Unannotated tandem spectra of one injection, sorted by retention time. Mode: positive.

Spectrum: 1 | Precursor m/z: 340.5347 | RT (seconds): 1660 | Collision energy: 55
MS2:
m/z:50.4209 int:70; m/z:67.2530 int:61; m/z:70.2651 int:91; m/z:85.5860 int:64; m/z:89.2177 int:78;
m/z:100.9721 int:80; m/z:175.5916 int:100

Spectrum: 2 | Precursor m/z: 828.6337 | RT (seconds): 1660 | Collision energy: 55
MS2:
m/z:313.8814 int:97; m/z:345.4277 int:98; m/z:406.4529 int:87; m/z:430.2958 int:93; m/z:638.2507 int:100

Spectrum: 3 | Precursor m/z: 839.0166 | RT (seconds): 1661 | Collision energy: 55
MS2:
m/z:179.0939 int:96; m/z:202.0402 int:78; m/z:682.2714 int:100; m/z:695.7876 int:92

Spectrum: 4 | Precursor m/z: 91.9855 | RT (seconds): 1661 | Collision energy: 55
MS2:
m/z:52.3126 int:79; m/z:54.4733 int:83; m/z:55.2367 int:94; m/z:60.0862 int:88; m/z:66.5107 int:93;
m/z:66.6451 int:94; m/z:77.0275 int:86; m/z:78.1302 int:88; m/z:83.2699 int:92; m/z:86.6176 int:100

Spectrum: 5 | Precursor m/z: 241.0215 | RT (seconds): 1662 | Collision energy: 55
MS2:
m/z:55.4983 int:83; m/z:55.7122 int:70; m/z:58.0331 int:86; m/z:61.0425 int:76; m/z:73.3358 int:76;
m/z:83.8220 int:84; m/z:95.2595 int:97; m/z:107.2893 int:84; m/z:115.3325 int:95; m/z:144.7993 int:100

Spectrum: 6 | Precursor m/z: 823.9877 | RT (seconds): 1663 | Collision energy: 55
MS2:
m/z:84.9799 int:83; m/z:103.0736 int:77; m/z:155.0160 int:73; m/z:214.0387 int:81; m/z:220.0836 int:72;
m/z:268.8909 int:77; m/z:372.6563 int:94; m/z:462.4760 int:84; m/z:472.7827 int:100

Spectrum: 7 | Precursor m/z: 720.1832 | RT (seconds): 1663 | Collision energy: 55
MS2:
m/z:62.0914 int:64; m/z:78.9252 int:61; m/z:175.1367 int:72; m/z:357.7644 int:84; m/z:479.3885 int:100

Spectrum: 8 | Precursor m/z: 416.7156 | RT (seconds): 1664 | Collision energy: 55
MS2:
m/z:51.2151 int:65; m/z:62.5355 int:77; m/z:120.7371 int:100; m/z:315.1941 int:86

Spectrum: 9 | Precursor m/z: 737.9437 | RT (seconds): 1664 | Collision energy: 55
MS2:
m/z:177.1744 int:78; m/z:437.5382 int:88; m/z:484.2738 int:91; m/z:730.4485 int:100

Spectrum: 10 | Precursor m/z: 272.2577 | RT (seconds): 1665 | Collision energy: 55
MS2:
m/z:68.4227 int:92; m/z:83.7660 int:85; m/z:93.5337 int:99; m/z:111.5234 int:93; m/z:168.1505 int:100;
m/z:172.3992 int:96; m/z:194.3588 int:98

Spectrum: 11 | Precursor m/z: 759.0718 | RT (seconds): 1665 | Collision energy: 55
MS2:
m/z:54.9980 int:82; m/z:153.0860 int:89; m/z:295.7001 int:89; m/z:558.1058 int:100; m/z:567.1449 int:87

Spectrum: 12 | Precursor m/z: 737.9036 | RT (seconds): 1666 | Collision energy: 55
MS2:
m/z:52.2445 int:85; m/z:56.4288 int:90; m/z:66.8304 int:90; m/z:77.2234 int:87; m/z:95.3016 int:90;
m/z:98.5511 int:91; m/z:128.8637 int:92; m/z:130.2492 int:85; m/z:158.2448 int:97; m/z:297.8435 int:100;
m/z:367.9456 int:93; m/z:410.5818 int:94

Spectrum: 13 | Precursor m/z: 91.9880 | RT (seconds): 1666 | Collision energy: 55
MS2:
m/z:50.0184 int:72; m/z:52.0170 int:73; m/z:61.9315 int:88; m/z:74.0528 int:89; m/z:78.9377 int:77;
m/z:88.0195 int:93; m/z:88.1112 int:77; m/z:88.1166 int:100

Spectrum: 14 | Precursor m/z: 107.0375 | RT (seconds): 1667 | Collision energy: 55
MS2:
m/z:61.4562 int:88; m/z:62.2352 int:100; m/z:71.5584 int:94; m/z:78.2158 int:89

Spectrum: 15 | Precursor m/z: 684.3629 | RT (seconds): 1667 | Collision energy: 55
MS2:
m/z:57.3119 int:56; m/z:59.4806 int:57; m/z:60.2666 int:50; m/z:66.6714 int:52; m/z:70.6199 int:54;
m/z:93.7157 int:62; m/z:102.1430 int:100; m/z:206.6349 int:76; m/z:365.5375 int:74; m/z:438.8813 int:61

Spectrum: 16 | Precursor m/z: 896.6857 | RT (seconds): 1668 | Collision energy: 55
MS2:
m/z:126.1074 int:100; m/z:275.9174 int:97; m/z:292.0229 int:92; m/z:589.6602 int:96

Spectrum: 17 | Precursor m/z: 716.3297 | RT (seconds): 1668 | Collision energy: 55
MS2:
m/z:50.9023 int:61; m/z:73.9629 int:67; m/z:110.0095 int:75; m/z:152.9337 int:76; m/z:186.8886 int:76;
m/z:656.9560 int:100

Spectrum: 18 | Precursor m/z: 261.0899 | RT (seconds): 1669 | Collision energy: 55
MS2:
m/z:51.3044 int:87; m/z:52.0986 int:76; m/z:52.5500 int:83; m/z:56.9084 int:77; m/z:75.4702 int:84;
m/z:80.9211 int:82; m/z:82.2529 int:79; m/z:84.3537 int:76; m/z:109.3480 int:79; m/z:132.6375 int:89;
m/z:145.7656 int:100

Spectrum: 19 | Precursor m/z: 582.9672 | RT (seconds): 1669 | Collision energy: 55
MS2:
m/z:61.8280 int:73; m/z:67.3363 int:81; m/z:72.6708 int:82; m/z:91.0859 int:88; m/z:139.5300 int:85;
m/z:142.3389 int:96; m/z:212.1421 int:91; m/z:220.5273 int:91; m/z:345.3337 int:100

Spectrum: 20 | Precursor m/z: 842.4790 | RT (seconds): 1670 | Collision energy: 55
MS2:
m/z:128.0143 int:67; m/z:223.7432 int:77; m/z:356.9816 int:80; m/z:454.4641 int:87; m/z:788.0659 int:100

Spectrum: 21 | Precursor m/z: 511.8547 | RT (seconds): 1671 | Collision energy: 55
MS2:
m/z:54.0813 int:57; m/z:56.9912 int:66; m/z:61.8941 int:66; m/z:149.1793 int:75; m/z:434.9053 int:100;
m/z:464.2941 int:86

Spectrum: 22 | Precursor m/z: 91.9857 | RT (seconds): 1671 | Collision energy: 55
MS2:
m/z:55.4309 int:86; m/z:57.4384 int:98; m/z:68.6271 int:100; m/z:79.0877 int:99

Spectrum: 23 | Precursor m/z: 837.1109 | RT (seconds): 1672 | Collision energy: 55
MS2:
m/z:86.0403 int:80; m/z:106.1149 int:73; m/z:158.9888 int:86; m/z:174.8249 int:84; m/z:186.1455 int:100;
m/z:188.7820 int:86; m/z:195.2182 int:77; m/z:258.8353 int:100; m/z:283.0522 int:78; m/z:353.0056 int:89;
m/z:666.5989 int:92

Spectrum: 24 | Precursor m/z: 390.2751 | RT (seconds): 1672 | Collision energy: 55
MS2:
m/z:162.8404 int:87; m/z:178.8342 int:92; m/z:178.8537 int:94; m/z:344.9320 int:92; m/z:353.4102 int:97;
m/z:371.3174 int:100

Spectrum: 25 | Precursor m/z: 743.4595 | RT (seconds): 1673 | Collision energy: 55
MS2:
m/z:104.9240 int:88; m/z:191.7815 int:90; m/z:472.1740 int:93; m/z:513.8425 int:88; m/z:522.5275 int:100

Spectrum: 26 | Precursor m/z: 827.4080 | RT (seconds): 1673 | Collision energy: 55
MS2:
m/z:62.8405 int:84; m/z:89.9066 int:79; m/z:144.4658 int:83; m/z:161.1878 int:89; m/z:395.5332 int:100

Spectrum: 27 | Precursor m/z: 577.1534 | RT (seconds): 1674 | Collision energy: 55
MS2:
m/z:62.8939 int:84; m/z:69.5162 int:82; m/z:102.7282 int:100; m/z:179.0236 int:99; m/z:243.6564 int:97

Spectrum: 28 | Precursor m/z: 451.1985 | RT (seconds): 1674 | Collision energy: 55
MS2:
m/z:55.9557 int:91; m/z:82.0189 int:71; m/z:115.9302 int:83; m/z:305.1984 int:100; m/z:327.8419 int:93;
m/z:356.9137 int:86

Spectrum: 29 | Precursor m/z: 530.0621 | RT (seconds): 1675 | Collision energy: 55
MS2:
m/z:86.0317 int:78; m/z:127.4108 int:87; m/z:216.5775 int:92; m/z:322.2291 int:100

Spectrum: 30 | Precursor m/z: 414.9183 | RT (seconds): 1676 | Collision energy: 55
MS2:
m/z:59.8313 int:65; m/z:78.3302 int:75; m/z:160.6174 int:77; m/z:246.8840 int:100; m/z:300.4856 int:78

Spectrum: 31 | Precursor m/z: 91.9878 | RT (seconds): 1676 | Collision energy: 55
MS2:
m/z:52.6895 int:75; m/z:74.2860 int:100; m/z:77.0184 int:85; m/z:89.4738 int:85

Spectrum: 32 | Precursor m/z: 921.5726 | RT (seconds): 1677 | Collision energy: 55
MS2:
m/z:70.0058 int:73; m/z:96.9643 int:61; m/z:134.9297 int:77; m/z:165.8106 int:91; m/z:261.2380 int:72;
m/z:368.0425 int:100; m/z:571.3669 int:81

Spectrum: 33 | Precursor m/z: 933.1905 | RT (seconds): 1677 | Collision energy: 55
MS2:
m/z:72.1000 int:76; m/z:80.9090 int:91; m/z:102.1227 int:86; m/z:264.0717 int:98; m/z:467.5203 int:98;
m/z:903.5460 int:100

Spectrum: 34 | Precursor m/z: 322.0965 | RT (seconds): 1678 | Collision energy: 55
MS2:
m/z:53.3765 int:71; m/z:54.2215 int:78; m/z:62.2089 int:73; m/z:67.3985 int:86; m/z:77.1144 int:95;
m/z:88.8956 int:76; m/z:98.9644 int:96; m/z:122.5167 int:97; m/z:175.0294 int:94; m/z:177.5759 int:100

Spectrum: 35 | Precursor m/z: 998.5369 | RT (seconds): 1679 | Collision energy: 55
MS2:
m/z:85.0752 int:84; m/z:167.1859 int:84; m/z:287.3102 int:87; m/z:465.9992 int:89; m/z:529.4747 int:85;
m/z:570.5186 int:100; m/z:578.2923 int:92

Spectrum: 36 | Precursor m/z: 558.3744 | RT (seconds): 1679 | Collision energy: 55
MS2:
m/z:156.1036 int:72; m/z:167.8354 int:81; m/z:187.0779 int:72; m/z:187.8042 int:88; m/z:339.1538 int:100;
m/z:440.9323 int:87

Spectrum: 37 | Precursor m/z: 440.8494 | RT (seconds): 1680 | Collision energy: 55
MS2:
m/z:54.0607 int:100; m/z:68.9476 int:86; m/z:112.8432 int:94; m/z:223.9711 int:87; m/z:264.2952 int:87

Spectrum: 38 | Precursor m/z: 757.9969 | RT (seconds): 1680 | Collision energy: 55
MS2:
m/z:140.0813 int:85; m/z:154.8761 int:88; m/z:157.8555 int:75; m/z:248.9630 int:100; m/z:576.3116 int:88;
m/z:616.2661 int:96; m/z:722.5923 int:88

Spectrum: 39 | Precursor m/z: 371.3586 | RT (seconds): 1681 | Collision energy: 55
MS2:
m/z:59.9313 int:82; m/z:78.9633 int:73; m/z:93.9078 int:76; m/z:218.7795 int:78; m/z:226.8442 int:83;
m/z:247.7402 int:100

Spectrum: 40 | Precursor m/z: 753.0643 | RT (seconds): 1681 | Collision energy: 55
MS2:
m/z:65.9184 int:73; m/z:76.9057 int:91; m/z:158.9602 int:90; m/z:259.0970 int:87; m/z:658.8221 int:100;
m/z:737.8311 int:90

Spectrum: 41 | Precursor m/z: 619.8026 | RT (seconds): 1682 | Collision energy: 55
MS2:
m/z:139.9232 int:88; m/z:225.9912 int:88; m/z:278.2977 int:95; m/z:399.7907 int:100

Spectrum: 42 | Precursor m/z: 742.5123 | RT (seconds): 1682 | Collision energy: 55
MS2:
m/z:57.9579 int:77; m/z:63.9984 int:74; m/z:132.1600 int:93; m/z:133.9164 int:92; m/z:242.0468 int:97;
m/z:300.0014 int:100

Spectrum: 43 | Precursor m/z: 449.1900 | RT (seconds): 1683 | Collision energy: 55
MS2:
m/z:55.0659 int:69; m/z:161.0517 int:88; m/z:201.1088 int:85; m/z:426.9234 int:100

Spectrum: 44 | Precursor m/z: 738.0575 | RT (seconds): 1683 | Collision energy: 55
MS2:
m/z:52.9105 int:78; m/z:66.8905 int:99; m/z:66.9554 int:81; m/z:67.0834 int:93; m/z:71.8802 int:100;
m/z:73.0541 int:86; m/z:87.0442 int:86; m/z:109.0380 int:85; m/z:174.8627 int:96; m/z:318.6557 int:98;
m/z:358.3190 int:99; m/z:547.4423 int:92

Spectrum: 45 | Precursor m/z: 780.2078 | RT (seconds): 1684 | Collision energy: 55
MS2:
m/z:121.4935 int:76; m/z:409.8479 int:80; m/z:509.2796 int:100

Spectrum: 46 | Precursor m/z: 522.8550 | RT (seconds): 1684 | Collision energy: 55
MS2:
m/z:56.6584 int:61; m/z:64.2915 int:70; m/z:64.9699 int:53; m/z:66.4723 int:58; m/z:66.5621 int:56;
m/z:69.5501 int:69; m/z:72.5445 int:58; m/z:82.8763 int:72; m/z:120.4009 int:59; m/z:122.2024 int:67;
m/z:265.3366 int:72; m/z:271.6751 int:79; m/z:398.0950 int:100

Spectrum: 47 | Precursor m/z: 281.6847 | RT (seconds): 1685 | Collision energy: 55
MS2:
m/z:50.9095 int:78; m/z:56.8674 int:94; m/z:60.5770 int:100; m/z:64.9704 int:93; m/z:68.9534 int:77;
m/z:70.7915 int:93; m/z:187.6356 int:100

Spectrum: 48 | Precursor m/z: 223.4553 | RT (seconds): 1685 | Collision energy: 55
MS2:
m/z:57.0373 int:84; m/z:58.0732 int:81; m/z:61.8198 int:81; m/z:68.7360 int:87; m/z:77.2670 int:91;
m/z:114.2882 int:100; m/z:129.4029 int:97; m/z:160.9143 int:97

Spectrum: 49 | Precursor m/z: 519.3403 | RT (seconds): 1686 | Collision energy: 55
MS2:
m/z:71.8759 int:85; m/z:226.2781 int:100; m/z:249.2928 int:91; m/z:343.2232 int:86

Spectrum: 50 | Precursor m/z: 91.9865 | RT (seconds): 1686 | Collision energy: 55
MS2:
m/z:65.9466 int:90; m/z:67.1956 int:83; m/z:70.9862 int:85; m/z:71.0663 int:100; m/z:87.1398 int:88

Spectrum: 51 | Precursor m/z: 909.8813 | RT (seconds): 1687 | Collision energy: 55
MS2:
m/z:71.1372 int:96; m/z:73.3744 int:80; m/z:75.7878 int:72; m/z:77.9193 int:100; m/z:79.4543 int:90;
m/z:90.6866 int:87; m/z:125.1814 int:89; m/z:148.5706 int:100; m/z:178.6737 int:92; m/z:420.6743 int:89;
m/z:771.7401 int:97

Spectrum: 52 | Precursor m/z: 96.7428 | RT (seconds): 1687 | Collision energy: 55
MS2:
m/z:53.4491 int:69; m/z:57.4258 int:60; m/z:64.4623 int:64; m/z:64.5946 int:77; m/z:67.2010 int:80;
m/z:67.2941 int:76; m/z:71.7259 int:100

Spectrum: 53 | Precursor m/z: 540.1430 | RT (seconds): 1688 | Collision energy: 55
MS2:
m/z:196.0090 int:87; m/z:201.0384 int:94; m/z:255.7879 int:98; m/z:297.7567 int:100; m/z:348.8280 int:86

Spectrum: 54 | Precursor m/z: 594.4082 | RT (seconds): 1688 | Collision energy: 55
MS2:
m/z:61.0878 int:73; m/z:62.9161 int:76; m/z:64.9339 int:84; m/z:98.8759 int:66; m/z:176.1879 int:73;
m/z:195.8793 int:78; m/z:400.7635 int:89; m/z:413.9080 int:87; m/z:476.8897 int:100

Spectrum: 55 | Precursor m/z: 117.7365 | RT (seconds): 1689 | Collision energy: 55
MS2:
m/z:50.5940 int:79; m/z:56.1928 int:100; m/z:60.4664 int:85; m/z:67.9115 int:83; m/z:81.4466 int:96;
m/z:85.7832 int:85

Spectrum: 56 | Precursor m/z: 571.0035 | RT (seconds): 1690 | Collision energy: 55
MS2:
m/z:59.0270 int:68; m/z:79.8836 int:100; m/z:81.4867 int:72; m/z:86.0074 int:64; m/z:87.6198 int:84;
m/z:129.6508 int:80

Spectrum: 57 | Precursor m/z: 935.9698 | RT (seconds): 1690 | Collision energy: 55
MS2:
m/z:72.6251 int:72; m/z:76.8427 int:83; m/z:79.5373 int:71; m/z:83.7674 int:72; m/z:92.3857 int:75;
m/z:110.7786 int:88; m/z:300.5484 int:89; m/z:444.9171 int:100; m/z:800.9874 int:94

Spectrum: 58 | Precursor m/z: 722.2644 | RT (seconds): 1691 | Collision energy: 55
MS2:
m/z:65.5205 int:91; m/z:71.2950 int:81; m/z:95.3402 int:98; m/z:105.2752 int:85; m/z:127.9155 int:97;
m/z:266.3780 int:90; m/z:352.5158 int:90; m/z:598.4938 int:100

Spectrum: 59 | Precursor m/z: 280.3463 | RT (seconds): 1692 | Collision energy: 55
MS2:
m/z:50.5649 int:67; m/z:55.4288 int:77; m/z:60.4141 int:78; m/z:61.4745 int:77; m/z:85.7130 int:85;
m/z:86.7977 int:84; m/z:127.3938 int:90; m/z:132.2592 int:90; m/z:213.6970 int:100; m/z:226.7266 int:90

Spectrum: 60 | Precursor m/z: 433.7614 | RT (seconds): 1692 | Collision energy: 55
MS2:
m/z:94.5433 int:93; m/z:106.6550 int:99; m/z:129.6929 int:93; m/z:133.0356 int:93; m/z:159.8957 int:100;
m/z:275.3836 int:93

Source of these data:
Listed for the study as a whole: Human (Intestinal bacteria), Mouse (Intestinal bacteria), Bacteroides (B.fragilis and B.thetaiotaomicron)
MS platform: Thermo Q-Exactive HF
Time: 24 h
Method: Fmoc-derivatization-LC-HRMS
Material: microbial cells
Treatment: 13C-labelled inulin tracer
Sample: sample source: Human feces
Project: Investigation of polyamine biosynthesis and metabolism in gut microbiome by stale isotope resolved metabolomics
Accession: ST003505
